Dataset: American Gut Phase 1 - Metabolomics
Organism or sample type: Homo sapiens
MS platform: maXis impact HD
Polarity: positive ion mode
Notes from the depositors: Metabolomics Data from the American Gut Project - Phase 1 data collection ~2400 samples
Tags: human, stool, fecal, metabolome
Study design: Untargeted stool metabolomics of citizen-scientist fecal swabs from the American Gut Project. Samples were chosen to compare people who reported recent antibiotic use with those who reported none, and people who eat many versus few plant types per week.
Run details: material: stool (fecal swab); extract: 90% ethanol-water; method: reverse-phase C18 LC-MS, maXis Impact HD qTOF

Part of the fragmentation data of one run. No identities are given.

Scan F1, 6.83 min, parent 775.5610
89.0584	12
133.0871	10
177.1111	4
247.2061	4
255.2305	100
256.2326	19
757.5199	9
773.9814	3
775.5634	16

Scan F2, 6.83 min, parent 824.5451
117.0674	6
133.0847	5
133.1041	6
177.1173	5
183.1144	5
221.1348	5
256.2352	7
524.3627	6
537.3152	5
763.4384	10
765.4423	5
821.5084	8
822.4340	6
824.5435	100

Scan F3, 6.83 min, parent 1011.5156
133.0834	6
591.3777	7
769.4504	5
771.4399	10
831.4469	13
832.4535	5
892.4627	5
949.5052	10
951.4946	12
953.5063	6
1007.5066	14
1008.5287	6
1009.5361	41
1011.5172	100

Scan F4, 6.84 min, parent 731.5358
89.0596	11
133.0829	3
255.2319	100
256.2337	12
311.2771	4
551.3465	4
671.4030	4
713.5002	9
714.5105	3
728.4155	4
731.5362	19

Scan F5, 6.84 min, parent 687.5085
89.0584	10
99.0788	3
133.0858	8
177.1105	4
221.1373	5
255.2307	100
256.2362	20
257.2377	4
463.2570	4
669.4785	8
685.5080	4
687.5122	12

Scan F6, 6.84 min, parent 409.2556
95.0812	5
107.0897	4
123.1132	4
149.8918	4
165.1239	4
222.2392	4
249.1733	4
265.2556	4
312.1830	4
349.2425	20
350.2410	5
407.2781	5
407.3606	6
409.2543	100

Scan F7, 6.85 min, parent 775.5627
89.0611	6
133.0851	9
177.1118	9
255.2311	100
256.2370	15
757.5276	4
775.5557	17

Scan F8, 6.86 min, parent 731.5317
89.0588	11
133.0850	12
189.1720	4
255.2316	100
256.2330	20
257.2390	5
279.1888	4
431.3135	4
551.3690	3
671.4119	4
713.5120	9
714.5068	4
729.4455	5
731.5321	12

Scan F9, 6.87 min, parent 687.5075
89.0572	10
133.0841	10
255.2317	100
256.2350	13
669.4797	7
670.4918	5
687.5113	12

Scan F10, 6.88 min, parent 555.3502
142.9373	2
169.0455	3
211.1271	4
239.1615	2
255.2311	14
256.2351	4
357.1884	10
358.1966	3
385.2124	3
409.2872	12
410.2912	3
493.3166	2
553.3329	6
555.3489	100

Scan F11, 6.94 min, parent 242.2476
83.0514	3
85.0990	14
99.1155	4
127.1458	3
145.0945	3
222.0392	3
242.2489	100

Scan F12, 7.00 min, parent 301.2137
83.0858	13
101.0559	10
111.1156	15
115.0775	8
170.0586	7
226.0382	7
242.2830	8
256.2399	13
274.1923	8
282.2711	7
282.3120	28
283.2697	7
299.2000	11
301.2097	100

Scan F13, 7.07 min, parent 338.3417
95.0820	9
114.0898	17
150.1367	9
156.1358	9
268.2990	12
280.2999	10
303.3019	10
308.8970	9
310.3147	9
316.7993	8
321.3131	21
336.2072	9
336.3284	12
338.3435	100

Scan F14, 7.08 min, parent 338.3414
81.0692	10
83.0848	8
93.0614	9
109.1020	9
114.0921	8
128.1043	8
156.1447	8
194.1210	10
254.2638	12
268.2571	14
296.2872	12
320.2962	14
321.3160	14
338.3444	100

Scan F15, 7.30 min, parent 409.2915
93.0699	5
162.1042	4
175.1491	4
273.2097	4
299.2333	4
349.2831	4
359.7238	4
388.1866	4
391.2849	6
407.2405	6
407.2756	25
407.3317	7
407.3662	5
409.2890	100

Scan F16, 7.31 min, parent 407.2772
143.0156	6
161.1291	4
191.1810	7
198.1767	4
211.1286	6
241.9517	4
263.2625	5
265.1780	7
323.8608	5
337.2043	6
341.1086	6
364.1610	7
405.1816	5
407.2758	100

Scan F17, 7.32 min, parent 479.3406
89.0582	15
98.9833	7
137.0631	6
146.0937	6
157.1017	7
241.1161	6
269.2016	7
283.2606	12
419.3552	6
459.3223	7
459.3478	8
461.3654	9
477.3935	9
479.3391	100

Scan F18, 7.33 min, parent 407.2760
80.0607	4
81.0698	5
84.0875	4
107.0718	4
111.1166	4
139.1441	5
162.1432	4
204.0843	5
265.1753	5
265.1997	5
337.2050	4
348.1705	4
391.3127	4
407.2780	100

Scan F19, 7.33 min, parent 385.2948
81.0679	32
83.0826	12
93.0708	9
95.0842	18
109.0852	8
143.1046	17
147.1205	9
153.1297	10
165.1611	17
170.1197	10
183.1729	100
189.1150	10
243.1944	10
383.2751	19

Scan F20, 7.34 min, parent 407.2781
80.9467	5
83.0856	6
89.0612	7
107.0690	5
111.1127	5
140.0793	4
162.9056	5
195.1234	8
196.1157	4
206.1025	6
265.1741	11
287.2700	5
309.1610	6
407.2785	100

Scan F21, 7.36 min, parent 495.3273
107.0849	5
163.1445	5
277.2096	10
283.2644	6
309.1719	8
325.2021	5
337.2810	5
353.2277	22
373.2666	7
433.2591	6
436.3173	12
493.2230	6
493.3055	22
495.3300	100

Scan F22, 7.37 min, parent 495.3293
89.0560	6
115.0771	6
278.1839	5
283.2567	6
284.2677	6
297.2013	6
325.1949	7
335.2200	8
353.2311	6
353.3042	10
354.2205	6
435.3056	10
493.3043	9
495.3267	100

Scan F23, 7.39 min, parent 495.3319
112.1166	5
115.0765	5
123.1180	5
163.0336	5
168.0991	6
177.1095	5
188.0684	5
240.2700	7
249.1427	5
307.1873	6
335.2315	7
353.2330	6
375.2815	7
495.3301	100

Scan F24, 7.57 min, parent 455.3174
85.0158	2
98.9816	2
99.0800	4
100.0719	2
120.0828	2
162.9114	3
166.0884	4
173.0200	33
191.0289	4
228.0897	2
230.1113	2
242.2802	2
340.3544	3
455.3223	100

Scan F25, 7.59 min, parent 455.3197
97.0994	4
98.9768	4
112.1203	4
120.0352	5
127.8822	6
166.0856	5
167.0837	7
173.0199	100
174.0234	11
191.0242	4
242.1603	5
289.1409	4
305.2769	6
453.3342	5

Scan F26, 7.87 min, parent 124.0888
123.0902	8
124.0396	13
124.0864	100
124.1223	5

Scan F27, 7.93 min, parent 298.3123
76.9199	6
111.1182	9
163.1508	8
181.1208	8
181.1593	7
216.0971	9
252.1845	8
256.2616	43
257.2611	24
258.2694	17
262.2547	7
279.2297	15
286.8136	13
298.3120	100

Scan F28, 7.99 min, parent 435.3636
98.9836	100
103.0560	4
116.9937	12
120.0664	4
121.0818	11
150.9902	5
166.0474	4
166.0853	15
167.0914	7
197.0113	5
200.9872	4
214.0075	6
433.3087	4
433.3419	4

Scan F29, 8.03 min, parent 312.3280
75.0253	6
87.0439	7
88.0719	7
97.0988	7
125.1292	7
173.1369	6
276.0402	4
310.2453	4
310.3058	18
310.3427	5
312.3268	100

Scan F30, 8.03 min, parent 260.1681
131.0721	18
132.0491	46
143.0448	38
143.0875	23
146.0618	34
175.0594	100
176.0656	47
188.0685	50
202.0869	44
234.8394	39
243.2089	22
